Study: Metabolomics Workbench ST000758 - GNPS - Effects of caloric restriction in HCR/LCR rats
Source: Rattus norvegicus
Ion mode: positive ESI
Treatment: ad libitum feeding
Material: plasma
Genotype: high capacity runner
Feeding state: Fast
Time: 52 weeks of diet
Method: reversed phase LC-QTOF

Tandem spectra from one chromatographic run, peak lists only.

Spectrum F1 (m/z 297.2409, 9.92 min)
67.058 4; 98.991 27; 116.987 12; 135.085 19; 149.019 40; 149.024 53; 150.027 13; 150.052 27; 184.019 15; 237.009 33; 279.224 100

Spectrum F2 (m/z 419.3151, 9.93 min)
85.104 15; 127.147 22; 149.023 93; 197.011 13; 298.948 22; 358.975 18; 384.331 12; 402.349 19; 419.312 100

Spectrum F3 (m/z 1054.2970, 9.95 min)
184.072 3; 221.084 3; 267.004 1; 281.050 3; 299.061 2; 341.019 2; 355.071 12; 369.127 1; 415.038 1; 429.089 6; 503.110 5; 577.139 2; 1037.261 3; 1054.292 100

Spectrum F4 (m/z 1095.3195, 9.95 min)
59.061 3; 369.348 1; 666.659 3; 705.587 3; 999.779 6; 1029.827 3; 1029.851 1; 1041.876 2; 1095.322 100

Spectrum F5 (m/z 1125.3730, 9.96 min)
88.114 9; 147.121 1; 184.064 4; 184.073 10; 219.176 16; 369.331 3; 369.358 12; 756.542 7; 797.700 7; 1037.865 6; 1065.673 17; 1108.870 6; 1122.148 12; 1125.371 100

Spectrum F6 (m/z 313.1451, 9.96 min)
88.111 4; 91.055 61; 149.024 100; 205.084 28; 296.188 15; 296.224 7

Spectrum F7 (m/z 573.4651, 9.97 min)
59.064 21; 88.112 6; 182.188 2; 471.199 6; 556.373 11; 573.461 100

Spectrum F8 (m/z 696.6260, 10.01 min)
215.183 5; 243.212 6; 247.238 6; 297.244 5; 367.337 9; 369.352 62; 383.366 100; 399.360 9; 581.525 6; 581.544 6; 647.577 11; 661.602 6; 679.587 12; 696.629 73

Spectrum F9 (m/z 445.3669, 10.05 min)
59.064 6; 137.060 5; 139.079 5; 151.076 15; 165.094 8; 179.070 41; 185.112 9; 186.116 11; 189.125 6; 341.015 8; 399.366 15; 427.362 31; 428.376 18; 445.372 100

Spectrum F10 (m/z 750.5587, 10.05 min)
59.062 1; 88.113 13; 163.071 1; 343.156 3; 360.194 1; 369.349 1; 369.370 1; 449.411 1; 479.446 1; 561.502 1; 697.714 1; 733.748 1; 750.554 100

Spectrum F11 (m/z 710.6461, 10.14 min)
149.133 4; 279.229 4; 297.237 4; 369.355 11; 395.368 8; 397.381 100; 413.374 4; 675.571 4; 693.608 11; 693.655 4; 710.641 46

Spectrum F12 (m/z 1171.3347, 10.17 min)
59.062 2; 88.112 1; 219.168 3; 355.082 2; 369.349 3; 369.371 1; 799.501 4; 800.548 3; 896.764 3; 1120.750 2; 1135.911 7; 1154.799 1; 1171.339 100

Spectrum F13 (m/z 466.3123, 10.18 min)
88.114 74; 449.358 22; 449.391 4; 466.319 100

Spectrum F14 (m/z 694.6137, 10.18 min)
153.091 5; 191.104 3; 191.183 5; 205.122 3; 265.259 3; 417.340 4; 457.364 10; 471.378 4; 485.396 6; 579.533 63; 621.519 4; 677.577 20; 677.706 7; 694.610 100

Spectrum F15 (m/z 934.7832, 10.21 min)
264.269 6; 589.520 15; 612.608 11; 630.624 2; 635.498 2; 637.514 2; 647.506 3; 852.718 8; 916.842 51; 917.764 5; 934.778 100

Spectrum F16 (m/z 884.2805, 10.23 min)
578.827 2; 579.820 31; 580.827 20; 581.836 8; 587.501 2; 597.497 1; 611.879 14; 612.883 10; 613.890 5; 625.516 2; 866.816 1; 867.754 1; 877.724 12; 884.279 100

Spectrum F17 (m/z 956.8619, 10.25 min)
102.128 24; 291.231 3; 631.519 4; 921.766 1; 939.761 42; 956.855 100

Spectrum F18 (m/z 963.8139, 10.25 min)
59.063 5; 291.235 1; 650.600 2; 877.744 1; 878.727 12; 881.740 1; 903.749 3; 905.740 1; 919.685 1; 919.734 1; 928.833 4; 946.796 3; 946.860 1; 963.812 100

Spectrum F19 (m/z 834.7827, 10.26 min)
535.469 26; 537.487 89; 547.469 5; 549.482 8; 561.487 91; 563.503 19; 575.503 100; 577.518 7; 589.513 6; 603.531 4; 817.723 4

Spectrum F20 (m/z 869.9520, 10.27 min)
369.378 11; 535.476 62; 537.482 64; 537.504 10; 551.499 14; 561.457 35; 561.486 100; 563.506 42; 575.504 100; 580.531 14; 782.585 33; 808.509 25

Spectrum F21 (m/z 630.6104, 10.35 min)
243.228 1; 252.269 4; 262.255 14; 264.269 28; 265.187 1; 280.263 4; 282.275 2; 600.603 2; 612.611 9; 613.450 3; 630.617 100

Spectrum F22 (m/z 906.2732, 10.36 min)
369.355 1; 429.081 1; 577.519 1; 593.584 1; 600.875 1; 601.618 2; 603.871 1; 617.908 1; 622.481 1; 870.907 1; 887.870 2; 891.696 1; 891.743 4; 906.270 100

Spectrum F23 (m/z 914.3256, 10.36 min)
608.857 6; 609.861 34; 610.869 14; 611.876 8; 612.883 6; 613.891 15; 614.899 1; 616.532 1; 896.769 1; 914.323 100

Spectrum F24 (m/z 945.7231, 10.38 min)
88.113 33; 89.116 3; 945.722 100

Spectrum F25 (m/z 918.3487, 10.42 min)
611.913 6; 612.884 35; 613.889 100; 614.897 34; 615.514 8; 615.894 7; 915.397 6; 918.347 75

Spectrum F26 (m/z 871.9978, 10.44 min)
184.076 11; 189.166 4; 369.353 15; 537.508 100; 551.495 43; 551.515 12; 575.514 28; 599.503 13; 784.580 37

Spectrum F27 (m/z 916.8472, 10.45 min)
610.872 6; 611.879 57; 612.885 100; 613.891 62; 614.895 7

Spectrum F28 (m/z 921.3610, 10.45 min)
612.885 1; 613.891 6; 614.895 19; 615.898 30; 616.901 27; 617.901 1; 921.349 100

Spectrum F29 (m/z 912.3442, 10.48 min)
601.516 4; 603.532 4; 606.849 8; 607.854 83; 608.860 100; 609.865 89; 610.872 66; 611.878 45; 612.885 30; 613.889 12; 894.866 5

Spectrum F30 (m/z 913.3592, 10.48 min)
607.854 9; 608.860 91; 609.867 100; 610.872 89; 611.878 60; 612.885 40; 613.888 16

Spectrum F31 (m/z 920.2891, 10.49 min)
613.891 43; 614.894 94; 615.897 100; 616.901 6

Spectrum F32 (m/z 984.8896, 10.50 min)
88.114 7; 102.129 17; 369.346 2; 369.367 1; 371.361 1; 385.348 1; 601.508 1; 659.560 1; 949.852 1; 967.748 1; 967.776 3; 967.809 5; 981.731 1; 984.889 100

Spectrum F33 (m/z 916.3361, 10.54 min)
610.872 4; 611.879 45; 612.885 41; 613.891 16; 614.895 2; 916.339 100

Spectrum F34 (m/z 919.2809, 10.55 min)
612.886 4; 613.891 56; 614.896 100; 615.898 6; 919.267 5

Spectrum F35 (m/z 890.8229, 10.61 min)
265.253 13; 575.498 38; 577.516 82; 579.532 27; 590.514 12; 591.529 41; 592.533 18; 593.538 39; 602.523 21; 603.531 100; 605.539 11; 615.629 15; 616.627 11; 872.869 85

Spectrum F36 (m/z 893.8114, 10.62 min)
59.064 4; 323.102 8; 575.374 4; 576.387 4; 591.371 5; 592.379 5; 594.551 6; 816.622 5; 828.659 24; 846.671 20; 858.710 27; 858.748 5; 876.713 18; 893.811 100

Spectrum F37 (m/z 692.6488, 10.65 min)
369.352 44; 370.355 100; 371.359 66; 675.597 3

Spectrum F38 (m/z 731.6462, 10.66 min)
59.063 30; 88.115 2; 327.226 3; 475.383 1; 695.571 3; 713.756 3; 731.644 100

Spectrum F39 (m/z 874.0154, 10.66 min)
88.115 7; 473.365 6; 474.367 10; 575.492 21; 575.517 5; 576.504 68; 576.549 14; 577.536 14; 599.509 7; 600.510 16; 786.594 100; 786.628 6; 856.728 13; 856.766 43

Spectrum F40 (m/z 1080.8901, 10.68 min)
149.022 8; 279.158 6; 369.351 15; 391.284 100; 408.315 5; 690.618 15

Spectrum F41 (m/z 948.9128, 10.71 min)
88.114 13; 102.129 12; 611.876 9; 612.884 52; 613.890 25; 643.932 25; 644.940 100; 645.950 48; 646.949 5; 829.708 7; 909.786 3

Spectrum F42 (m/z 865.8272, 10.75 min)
552.508 5; 563.503 16; 564.508 33; 565.517 45; 566.521 87; 577.518 38; 578.522 79; 579.535 5; 580.537 12; 591.533 41; 592.537 100; 594.548 4; 605.549 8; 606.554 21

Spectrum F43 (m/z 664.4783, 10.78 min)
369.349 100; 370.369 42; 381.351 15; 382.368 11; 496.266 17; 552.327 31; 563.396 31; 577.420 37; 608.391 9; 629.523 14; 629.841 14; 647.539 28; 647.566 41; 647.671 24

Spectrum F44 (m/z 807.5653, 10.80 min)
319.194 12; 369.351 15; 379.215 8; 747.559 100

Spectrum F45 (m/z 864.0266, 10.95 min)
561.522 7; 562.521 14; 563.541 46; 564.542 100; 565.548 21; 566.554 40; 577.512 14; 589.551 32; 590.557 58; 603.539 7; 604.527 14; 606.549 9; 846.803 23; 846.853 8

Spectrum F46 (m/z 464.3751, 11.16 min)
74.098 84; 88.113 29; 102.127 16; 149.022 16; 223.073 12; 343.007 10; 343.017 19; 429.091 12; 431.079 18; 447.098 10; 447.128 17; 447.340 15; 447.364 12; 464.370 100

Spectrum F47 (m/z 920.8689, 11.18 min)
537.487 2; 549.487 3; 551.502 2; 563.496 2; 577.518 10; 593.546 2; 605.552 5; 619.565 7; 621.579 18; 633.580 3; 647.595 17; 649.608 3; 661.612 4; 920.862 100

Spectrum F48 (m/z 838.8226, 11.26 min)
369.351 4; 537.525 8; 551.503 18; 565.501 4; 565.554 100; 579.534 5; 593.576 5; 593.598 7; 761.495 9; 761.545 4; 773.536 6; 791.550 9; 821.795 12; 838.813 52

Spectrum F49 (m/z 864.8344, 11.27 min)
563.539 20; 565.553 71; 577.514 17; 579.545 3; 591.568 100; 593.582 23; 605.546 4; 619.599 6; 829.860 4; 847.803 22; 864.833 87

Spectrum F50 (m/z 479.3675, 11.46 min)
88.113 100; 89.116 23

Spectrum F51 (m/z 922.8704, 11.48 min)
515.419 2; 537.478 4; 537.497 2; 551.505 12; 565.525 4; 579.544 5; 621.585 5; 635.597 3; 649.614 43; 663.624 7; 677.640 2; 677.661 3; 835.595 2; 922.872 100

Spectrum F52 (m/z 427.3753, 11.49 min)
104.993 7; 297.239 36; 344.981 45; 427.374 100

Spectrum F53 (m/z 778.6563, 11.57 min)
116.144 4; 209.013 4; 221.047 14; 237.041 10; 461.297 5; 473.327 14; 479.306 6; 491.340 16; 725.626 6; 731.586 6; 743.617 100; 760.649 8; 761.631 27; 778.660 86

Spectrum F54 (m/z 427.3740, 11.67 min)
57.074 21; 102.130 30; 185.116 100; 220.970 24; 262.982 77; 315.253 34; 323.026 23; 323.049 20; 323.079 30; 324.344 35; 341.037 28; 344.984 78; 409.955 17; 410.391 56

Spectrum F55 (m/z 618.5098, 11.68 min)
88.112 30; 102.130 5; 228.263 9; 319.014 3; 369.334 1; 413.261 2; 469.355 3; 558.239 13; 577.326 3; 583.455 4; 618.517 100

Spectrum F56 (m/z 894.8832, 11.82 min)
551.503 6; 579.536 10; 593.586 34; 621.616 100; 829.674 5; 847.680 3; 859.712 6; 877.859 6; 894.884 51

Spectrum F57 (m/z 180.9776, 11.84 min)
61.068 46; 62.930 19; 77.056 17; 79.056 23; 98.978 100; 103.109 19; 105.036 29; 121.121 63; 121.967 37; 131.956 38; 153.071 30; 163.095 49; 164.139 20; 180.978 58

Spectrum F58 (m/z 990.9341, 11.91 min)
551.504 1; 577.518 9; 579.534 3; 605.550 8; 607.561 1; 633.583 1; 661.609 1; 663.628 2; 689.641 12; 691.658 16; 717.673 14; 973.919 1; 987.767 1; 990.937 100

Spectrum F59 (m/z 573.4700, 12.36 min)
59.063 22; 182.186 5; 183.192 6; 252.985 4; 415.273 9; 453.185 7; 471.201 6; 486.356 5; 513.160 4; 513.197 5; 538.481 5; 538.500 4; 556.419 5; 573.463 100

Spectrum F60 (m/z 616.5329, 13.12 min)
88.114 9; 102.128 94; 283.011 6; 299.020 6; 497.383 23; 557.164 25; 565.340 33; 572.295 11; 581.387 41; 581.530 23; 599.375 17; 599.425 11; 599.447 17; 616.534 100

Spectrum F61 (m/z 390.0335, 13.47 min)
88.113 64; 102.130 21; 181.017 29; 223.063 29; 245.224 18; 263.230 27; 349.062 25; 355.075 60; 355.246 53; 355.282 100; 355.312 15; 373.104 19; 373.302 30; 373.314 67

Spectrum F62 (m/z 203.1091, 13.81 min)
82.999 66; 101.009 100; 101.950 22; 111.004 7; 119.019 22; 143.019 13; 143.034 10; 143.055 45; 161.031 7; 161.045 6; 161.065 35; 161.094 5; 161.969 9; 203.111 27

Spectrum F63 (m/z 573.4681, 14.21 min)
59.063 26; 88.114 2; 182.192 3; 413.264 1; 415.267 1; 415.276 2; 453.184 2; 513.189 4; 513.216 2; 538.495 4; 573.465 100

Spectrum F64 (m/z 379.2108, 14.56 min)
149.024 58; 154.934 9; 172.943 11; 196.943 6; 214.953 100; 232.968 10; 256.963 26; 258.942 8; 258.960 40; 275.014 23; 276.964 22; 300.878 6; 319.007 11; 362.304 12

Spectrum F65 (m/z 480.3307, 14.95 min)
88.113 100; 89.116 36; 102.128 5; 223.063 4; 445.360 4; 463.376 6; 480.332 11

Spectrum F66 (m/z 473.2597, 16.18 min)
59.063 7; 301.142 4; 412.980 3; 413.266 100; 414.262 5; 415.257 3; 473.263 60

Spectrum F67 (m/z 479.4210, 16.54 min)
88.113 100; 89.116 23

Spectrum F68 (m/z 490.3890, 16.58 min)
83.090 5; 88.113 7; 100.113 46; 102.130 2; 149.026 3; 371.243 58; 455.337 21; 490.389 100

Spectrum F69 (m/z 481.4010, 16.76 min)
88.113 85; 89.116 36; 102.129 10; 214.950 9; 256.964 12; 257.002 43; 275.014 31; 338.965 15; 379.014 10; 413.266 15; 420.969 15; 446.360 12; 464.368 14; 481.397 100

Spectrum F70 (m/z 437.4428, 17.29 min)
59.064 6; 88.113 100; 102.128 4; 127.156 6; 149.021 11; 256.964 96; 274.972 25; 316.987 9; 323.120 5; 350.339 7; 377.241 16; 420.316 21; 420.349 5; 437.444 65

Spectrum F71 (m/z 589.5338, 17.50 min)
59.062 100; 74.100 5; 88.110 12; 413.263 41; 413.283 24; 470.354 28

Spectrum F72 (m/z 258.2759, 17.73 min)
58.067 10; 88.113 16; 98.976 19; 157.017 16; 175.027 3; 196.964 4; 223.169 5; 223.975 5; 240.268 5; 241.002 6; 241.142 5; 241.179 5; 241.215 8; 258.279 100

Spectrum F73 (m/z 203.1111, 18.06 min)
82.999 55; 84.002 5; 101.010 100; 102.013 5; 119.022 19; 142.926 5; 143.020 19; 143.057 40; 151.075 6; 161.031 7; 161.065 21; 168.111 6; 173.106 11; 203.114 13

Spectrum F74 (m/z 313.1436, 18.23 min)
81.071 4; 91.056 80; 149.024 100; 174.878 5; 199.144 4; 205.085 30; 210.892 4; 227.030 4; 232.956 3; 255.173 3; 277.215 7; 295.230 13; 296.199 9; 313.144 35

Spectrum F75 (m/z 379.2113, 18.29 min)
149.022 15; 172.943 12; 214.954 100; 216.949 4; 232.966 31; 256.965 22; 256.999 16; 257.966 4; 258.963 31; 274.975 17; 275.010 11; 276.968 8; 318.981 5; 379.209 8

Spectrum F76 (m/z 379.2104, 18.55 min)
149.023 15; 154.930 8; 172.943 16; 214.953 100; 232.962 18; 256.967 28; 256.999 8; 258.951 16; 275.012 12; 276.959 9; 294.966 6; 318.999 7; 319.035 5; 379.210 6

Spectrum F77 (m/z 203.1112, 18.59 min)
82.999 65; 101.009 100; 111.005 5; 119.019 20; 143.019 24; 143.055 47; 161.030 9; 161.066 23; 161.095 4; 168.109 3; 203.113 17
